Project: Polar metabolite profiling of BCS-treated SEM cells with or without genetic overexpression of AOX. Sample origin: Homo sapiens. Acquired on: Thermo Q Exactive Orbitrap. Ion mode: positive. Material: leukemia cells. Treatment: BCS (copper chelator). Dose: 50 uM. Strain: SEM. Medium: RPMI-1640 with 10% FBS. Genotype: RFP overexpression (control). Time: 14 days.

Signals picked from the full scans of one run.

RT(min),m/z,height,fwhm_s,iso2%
6.39,210.112,4.5e4,45,-
6.39,151.055,4.4e4,16,-
6.39,136.075,4.3e4,7,-
6.39,180.086,3.5e4,12,-
6.39,410.371,3.4e4,45,-
6.42,157.071,2.6e5,22,-
6.42,146.060,2.4e5,18,-
6.42,444.377,1.6e5,155,-
6.42,107.065,1.6e5,21,-
6.42,118.065,1.4e5,18,-
6.42,111.059,8.5e4,18,-
6.42,202.016,7.2e4,58,-
6.42,170.060,6.5e4,18,-
6.42,77.027,6.1e4,19,-
6.42,130.065,5.6e4,31,-
6.42,143.081,5.6e4,33,-
6.42,140.053,5.0e4,15,-
6.42,294.115,4.3e4,16,-
6.42,267.195,4.3e4,24,-
6.42,185.117,3.8e4,54,-
6.42,145.985,3.7e4,48,-
6.42,462.360,3.4e4,50,-
6.44,137.045,4.5e5,21,-
6.44,155.075,2.2e5,21,-
6.44,151.057,8.9e4,18,-
6.44,204.086,8.8e4,24,-
6.44,108.060,6.9e4,19,-
6.44,124.024,6.0e4,12,-
6.44,188.061,5.0e4,12,-
6.44,143.073,4.8e4,13,-
6.44,403.303,4.3e4,36,-
6.44,147.091,3.9e4,24,-
6.47,157.078,8.1e4,19,-
6.47,172.067,7.4e4,22,-
6.47,394.201,7.3e4,13,-
6.47,156.020,4.7e4,18,-
6.47,126.091,4.4e4,57,-
6.47,112.050,3.9e4,17,-
6.47,285.125,3.7e4,15,-
6.49,140.044,4.6e5,21,-
